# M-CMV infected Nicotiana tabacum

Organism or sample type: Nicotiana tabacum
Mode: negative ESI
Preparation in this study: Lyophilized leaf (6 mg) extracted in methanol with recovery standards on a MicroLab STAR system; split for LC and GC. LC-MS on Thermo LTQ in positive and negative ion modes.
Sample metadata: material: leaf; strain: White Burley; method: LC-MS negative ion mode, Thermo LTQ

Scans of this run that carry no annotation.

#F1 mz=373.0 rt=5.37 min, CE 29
# high, >50%
311.2
# mid, 10-50%
341.3,359.3
# low, <10%
329.1,342.4,354.2,355.3

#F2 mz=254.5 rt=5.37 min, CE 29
# high, >50%
254.3
# mid, 10-50%
234.2
# low, <10%
226.1,233.3,235.2

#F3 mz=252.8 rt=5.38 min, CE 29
# high, >50%
233.4
# mid, 10-50%
232.4

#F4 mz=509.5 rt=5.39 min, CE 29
# high, >50%
253.3,254.3

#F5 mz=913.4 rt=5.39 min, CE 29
# high, >50%
379.0,397.2,635.2,657.3
# mid, 10-50%
277.2,653.2,675.4
# low, <10%
287.2,305.2,415.2

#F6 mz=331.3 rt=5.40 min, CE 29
# high, >50%
313.3
# mid, 10-50%
314.3,331.3

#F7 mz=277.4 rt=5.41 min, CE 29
# high, >50%
233.2
# mid, 10-50%
234.2,259.2,275.1
# low, <10%
179.1,260.2

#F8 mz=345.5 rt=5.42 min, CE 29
# high, >50%
313.4
# mid, 10-50%
314.4,331.3
# low, <10%
332.4

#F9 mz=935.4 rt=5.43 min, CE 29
# high, >50%
657.2
# mid, 10-50%
277.3,379.3,397.1,675.2

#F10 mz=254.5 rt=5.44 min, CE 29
# high, >50%
234.9,254.3
# mid, 10-50%
236.1,237.1
# low, <10%
209.2,221.1,233.7

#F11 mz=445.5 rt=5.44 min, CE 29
# high, >50%
313.3
# mid, 10-50%
191.0,314.3,331.3,415.3,416.4,427.5
# low, <10%
295.2,332.3,428.6

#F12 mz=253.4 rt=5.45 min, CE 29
# high, >50%
235.1
# mid, 10-50%
234.2,236.2,253.4
# low, <10%
82.7,160.9,209.1

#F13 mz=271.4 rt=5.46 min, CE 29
# high, >50%
225.1
# mid, 10-50%
226.2

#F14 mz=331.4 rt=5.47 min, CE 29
# high, >50%
313.2
# mid, 10-50%
314.3,331.2

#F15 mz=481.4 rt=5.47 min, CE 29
# high, >50%
409.4
# mid, 10-50%
244.9
# low, <10%
253.2,410.4

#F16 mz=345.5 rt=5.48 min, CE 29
# high, >50%
313.3
# mid, 10-50%
314.2,331.2
# low, <10%
332.3

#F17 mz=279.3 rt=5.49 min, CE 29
# high, >50%
261.1
# mid, 10-50%
262.2
# low, <10%
259.1,276.2,279.2

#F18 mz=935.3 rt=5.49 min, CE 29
# high, >50%
657.2
# mid, 10-50%
277.2,379.3,397.2,675.4
# low, <10%
415.2

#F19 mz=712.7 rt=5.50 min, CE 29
# high, >50%
532.6
# mid, 10-50%
533.6,550.6,551.5
# low, <10%
271.2

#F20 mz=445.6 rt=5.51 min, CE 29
# high, >50%
313.4
# mid, 10-50%
190.9,314.4,331.3,415.3,416.4,427.4
# low, <10%
295.4,332.4,428.4

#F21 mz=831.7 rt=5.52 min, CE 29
# high, >50%
553.4,699.7,741.8
# mid, 10-50%
255.3,391.2,554.5,571.5,575.4,700.8,742.8

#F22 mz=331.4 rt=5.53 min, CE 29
# high, >50%
313.3
# mid, 10-50%
314.3,331.3

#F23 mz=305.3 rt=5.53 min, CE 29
# high, >50%
287.2

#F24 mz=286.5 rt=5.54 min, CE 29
# high, >50%
239.3,266.4,286.5
# mid, 10-50%
148.9,205.2,245.3,265.4,267.3,269.4,271.1

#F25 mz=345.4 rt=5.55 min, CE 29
# high, >50%
313.3
# mid, 10-50%
314.3,331.2
# low, <10%
332.2

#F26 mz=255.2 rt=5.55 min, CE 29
# high, >50%
255.1
# mid, 10-50%
237.2
# low, <10%
238.1

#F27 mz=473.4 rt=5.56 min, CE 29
# high, >50%
473.3
# mid, 10-50%
205.1,457.3,458.3
# low, <10%
206.0,267.1,268.2,443.4,444.5,459.4

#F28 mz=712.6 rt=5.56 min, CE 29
# high, >50%
532.5,550.6
# mid, 10-50%
533.6
# low, <10%
271.2,551.5

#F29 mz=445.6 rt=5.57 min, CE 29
# high, >50%
313.4
# mid, 10-50%
191.0,314.4,331.3,415.3,416.5,427.4
# low, <10%
295.3,332.4,428.5

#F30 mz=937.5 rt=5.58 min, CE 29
# high, >50%
907.5
# mid, 10-50%
555.2,908.6
# low, <10%
905.5
